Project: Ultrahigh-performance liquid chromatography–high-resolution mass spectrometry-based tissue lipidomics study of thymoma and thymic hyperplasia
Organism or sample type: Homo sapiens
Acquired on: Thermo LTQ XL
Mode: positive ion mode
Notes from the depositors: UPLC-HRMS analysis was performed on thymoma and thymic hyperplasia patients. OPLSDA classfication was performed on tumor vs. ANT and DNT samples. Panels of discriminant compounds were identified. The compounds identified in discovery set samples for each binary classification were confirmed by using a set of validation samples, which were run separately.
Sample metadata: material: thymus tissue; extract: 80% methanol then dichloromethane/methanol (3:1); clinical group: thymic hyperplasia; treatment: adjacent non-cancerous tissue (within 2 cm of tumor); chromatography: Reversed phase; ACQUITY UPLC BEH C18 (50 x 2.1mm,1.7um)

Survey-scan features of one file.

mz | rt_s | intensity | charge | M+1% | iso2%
875.645 | 1020 | 1.0e4 | 3 | 148 | -
874.400 | 1020 | 8.5e3 | - | - | -
487.037 | 1020 | 7.7e3 | - | - | -
222.161 | 1020 | 7.2e3 | - | - | -
279.733 | 1020 | 6.0e3 | - | - | -
905.751 | 1021 | 4.8e4 | 1 | 49 | 22
283.741 | 1021 | 4.0e4 | - | - | -
900.719 | 1021 | 3.3e4 | 1 | 63 | 57
904.842 | 1021 | 3.2e4 | - | - | -
853.723 | 1021 | 2.2e4 | 1 | 81 | -
198.731 | 1021 | 2.1e4 | - | - | -
429.240 | 1021 | 2.0e4 | - | - | -
900.693 | 1021 | 1.7e4 | 1 | 68 | -
198.736 | 1021 | 1.7e4 | - | - | -
900.668 | 1021 | 1.2e4 | - | - | -
875.113 | 1021 | 1.2e4 | 2 | 107 | -
198.739 | 1021 | 1.2e4 | - | - | -
902.704 | 1021 | 1.1e4 | - | - | -
883.773 | 1021 | 1.1e4 | - | - | -
196.931 | 1021 | 1.0e4 | - | - | -
315.360 | 1021 | 1.0e4 | - | - | -
959.879 | 1021 | 8.3e3 | - | - | -
601.461 | 1021 | 8.1e3 | - | - | -
190.776 | 1021 | 7.4e3 | - | - | -
212.149 | 1021 | 6.7e3 | - | - | -
283.644 | 1021 | 5.3e3 | - | - | -
874.702 | 1022 | 6.8e4 | 1 | 52 | 18
921.726 | 1022 | 2.5e4 | 1 | 54 | -
875.637 | 1022 | 1.8e4 | - | - | -
856.773 | 1022 | 1.7e4 | 1 | 62 | -
875.160 | 1022 | 1.1e4 | 2 | 164 | -
1142.268 | 1022 | 9.1e3 | - | - | -
273.493 | 1022 | 2.2e4 | - | - | -
896.715 | 1022 | 2.0e4 | - | - | -
849.734 | 1022 | 1.6e4 | - | - | -
928.789 | 1022 | 1.2e4 | - | - | -
601.449 | 1022 | 1.1e4 | - | - | -
827.708 | 1022 | 6.8e3 | - | - | -
903.866 | 1023 | 1.1e4 | - | - | -
228.195 | 1023 | 6.0e3 | - | - | -
102.981 | 1024 | 3.1e4 | - | - | -
978.844 | 1024 | 1.2e4 | 1 | 67 | -
869.699 | 1024 | 7.0e3 | - | - | -
388.341 | 1024 | 6.2e3 | - | - | -
812.759 | 1025 | 1.9e4 | - | - | -
103.092 | 1025 | 1.3e4 | - | - | -
134.986 | 1025 | 6.0e3 | - | - | -
793.709 | 1025 | 5.1e3 | - | - | -
758.218 | 1025 | 5.0e3 | - | - | -
359.370 | 1025 | 3.7e3 | - | - | -
378.999 | 1026 | 6.0e3 | - | - | -
931.769 | 1026 | 5.0e3 | 1 | 57 | -
681.480 | 1026 | 4.2e3 | - | - | -
250.972 | 1026 | 4.0e3 | - | - | -
709.511 | 1026 | 3.6e3 | - | - | -
610.181 | 1026 | 3.4e3 | - | - | -
488.392 | 1026 | 3.2e3 | - | - | -
914.813 | 1027 | 5.5e4 | - | - | -
980.860 | 1027 | 2.9e4 | 1 | 73 | 25
867.739 | 1027 | 7.8e3 | 1 | 55 | -
750.731 | 1027 | 7.8e3 | 1 | 59 | -
118.122 | 1027 | 3.8e3 | - | - | -
776.746 | 1027 | 3.3e3 | - | - | -
224.956 | 1027 | 3.2e3 | - | - | -
294.981 | 1027 | 3.1e3 | - | - | -
432.236 | 1027 | 3.1e3 | - | - | -
324.216 | 1028 | 6.8e4 | 1 | 13 | -
942.844 | 1028 | 2.3e4 | 1 | 62 | -
870.751 | 1028 | 6.9e3 | - | - | -
893.753 | 1028 | 6.7e3 | - | - | -
865.782 | 1028 | 4.4e3 | - | - | -
172.132 | 1028 | 4.1e3 | - | - | -
186.148 | 1028 | 4.0e3 | - | - | -
522.594 | 1028 | 3.8e3 | - | - | -
806.756 | 1028 | 3.4e3 | - | - | -
256.175 | 1028 | 3.4e3 | - | - | -
166.086 | 1028 | 3.3e3 | - | - | -
813.763 | 1028 | 3.1e3 | - | - | -
762.767 | 1028 | 2.9e3 | - | - | -
841.722 | 1029 | 7.7e3 | 1 | 57 | -
141.113 | 1029 | 6.8e3 | - | - | -
158.964 | 1029 | 5.9e3 | - | - | -
136.061 | 1029 | 5.6e3 | - | - | -
173.201 | 1029 | 5.4e3 | - | - | -
267.982 | 1029 | 5.2e3 | - | - | -
182.165 | 1029 | 3.2e3 | - | - | -
436.340 | 1030 | 4.0e4 | - | - | -
829.723 | 1030 | 1.4e4 | 1 | 61 | -
265.195 | 1030 | 5.4e3 | - | - | -
100.075 | 1030 | 4.8e3 | - | - | -
940.830 | 1030 | 4.6e3 | - | - | -
307.054 | 1030 | 4.5e3 | - | - | -
881.834 | 1030 | 4.3e3 | - | - | -
157.133 | 1030 | 3.3e3 | - | - | -
176.106 | 1030 | 3.1e3 | - | - | -
103.122 | 1031 | 9.0e3 | - | - | -
236.112 | 1031 | 5.1e3 | - | - | -
338.341 | 1031 | 3.4e3 | - | - | -
834.790 | 1031 | 2.9e3 | - | - | -
158.117 | 1032 | 4.3e3 | - | - | -
824.737 | 1033 | 6.4e3 | - | - | -
876.860 | 1034 | 5.2e4 | 1 | 65 | 28
876.737 | 1034 | 4.5e4 | 1 | 60 | 18
904.800 | 1034 | 2.9e4 | - | - | -
902.749 | 1034 | 2.4e4 | 1 | 49 | 39
902.934 | 1034 | 1.3e4 | - | - | -
902.708 | 1034 | 1.2e4 | - | - | -
198.725 | 1034 | 5.3e3 | - | - | -
903.867 | 1035 | 2.2e4 | - | - | -
198.741 | 1035 | 8.5e3 | - | - | -
219.328 | 1035 | 6.5e3 | - | - | -
222.419 | 1035 | 6.3e3 | - | - | -
487.039 | 1035 | 5.2e3 | - | - | -
187.126 | 1035 | 4.9e3 | - | - | -
283.741 | 1036 | 3.1e4 | - | - | -
219.203 | 1036 | 2.9e4 | 2 | 21 | -
923.742 | 1036 | 2.3e4 | 1 | 63 | -
897.727 | 1036 | 2.1e4 | 1 | 76 | -
198.734 | 1036 | 2.0e4 | - | - | -
877.694 | 1036 | 1.9e4 | - | - | -
225.707 | 1036 | 1.6e4 | - | - | -
877.054 | 1036 | 1.5e4 | - | - | -
219.454 | 1036 | 1.5e4 | - | - | -
877.939 | 1036 | 1.1e4 | - | - | -
934.874 | 1036 | 1.1e4 | - | - | -
225.957 | 1036 | 1.0e4 | - | - | -
226.209 | 1036 | 8.8e3 | - | - | -
577.485 | 1036 | 8.1e3 | - | - | -
241.454 | 1036 | 8.1e3 | - | - | -
315.368 | 1036 | 7.5e3 | - | - | -
946.843 | 1036 | 6.1e3 | 1 | 87 | -
103.540 | 1037 | 5.7e4 | - | - | -
904.787 | 1037 | 3.8e4 | 1 | 37 | -
196.850 | 1037 | 3.5e4 | - | - | -
855.739 | 1037 | 1.9e4 | 1 | 61 | -
273.493 | 1037 | 1.9e4 | - | - | -
851.753 | 1037 | 1.8e4 | - | - | -
905.802 | 1037 | 1.6e4 | 1 | 76 | -
794.933 | 1037 | 1.5e4 | - | - | -
429.249 | 1037 | 1.5e4 | - | - | -
877.651 | 1037 | 1.4e4 | - | - | -
198.736 | 1037 | 1.4e4 | - | - | -
198.738 | 1037 | 1.3e4 | - | - | -
618.117 | 1037 | 1.2e4 | - | - | -
965.806 | 1037 | 1.1e4 | - | - | -
198.731 | 1037 | 1.1e4 | - | - | -
198.744 | 1037 | 9.3e3 | - | - | -
196.770 | 1037 | 7.2e3 | - | - | -
603.500 | 1037 | 7.2e3 | - | - | -
196.931 | 1037 | 7.0e3 | - | - | -
212.699 | 1037 | 6.7e3 | - | - | -
389.396 | 1037 | 5.3e3 | - | - | -
577.472 | 1037 | 4.4e3 | - | - | -
603.486 | 1037 | 4.1e3 | - | - | -
907.768 | 1038 | 4.3e4 | 1 | 65 | 21
858.789 | 1038 | 2.5e4 | 1 | 65 | -
980.861 | 1038 | 9.0e3 | - | - | -
884.804 | 1038 | 8.5e3 | - | - | -
885.786 | 1038 | 8.3e3 | - | - | -
832.774 | 1038 | 1.4e4 | 1 | 59 | -
928.860 | 1038 | 1.1e4 | - | - | -
792.706 | 1038 | 5.8e3 | - | - | -
196.852 | 1039 | 2.1e4 | - | - | -
784.751 | 1039 | 1.7e4 | 1 | 65 | -
905.883 | 1039 | 8.5e3 | - | - | -
794.946 | 1039 | 8.3e3 | - | - | -
850.735 | 1039 | 7.0e3 | - | - | -
502.290 | 1040 | 9.1e3 | - | - | -
886.819 | 1040 | 7.2e3 | 1 | 59 | -
871.715 | 1040 | 6.3e3 | - | - | -
724.525 | 1040 | 5.1e3 | - | - | -
196.772 | 1040 | 3.3e3 | - | - | -
829.722 | 1041 | 7.4e3 | - | - | -
981.864 | 1041 | 5.7e3 | - | - | -
808.773 | 1041 | 5.3e3 | - | - | -
925.802 | 1042 | 4.2e3 | - | - | -
916.829 | 1043 | 4.9e4 | 1 | 61 | -
982.877 | 1043 | 1.1e4 | 1 | 70 | -
860.804 | 1043 | 1.0e4 | - | - | -
944.860 | 1044 | 2.1e4 | 1 | 77 | 19
870.755 | 1044 | 5.0e3 | - | - | -
895.769 | 1044 | 4.7e3 | - | - | -
360.309 | 1044 | 2.9e3 | - | - | -
942.843 | 1045 | 4.9e3 | - | - | -
930.877 | 1045 | 4.8e3 | - | - | -
109.075 | 1045 | 3.5e3 | - | - | -
185.164 | 1045 | 3.3e3 | - | - | -
778.761 | 1046 | 9.5e3 | - | - | -
834.789 | 1046 | 8.5e3 | 1 | 59 | -
779.765 | 1046 | 7.7e3 | - | - | -
857.754 | 1047 | 2.5e4 | 1 | 43 | 13
873.728 | 1047 | 7.4e3 | 1 | 34 | -
909.865 | 1047 | 7.2e3 | - | - | -
853.780 | 1047 | 6.7e3 | - | - | -
359.009 | 1047 | 3.1e3 | - | - | -
196.853 | 1048 | 9.4e3 | - | - | -
880.876 | 1048 | 3.5e3 | - | - | -
178.036 | 1048 | 3.1e3 | - | - | -
103.429 | 1050 | 2.4e4 | - | - | -
103.540 | 1050 | 1.2e4 | - | - | -
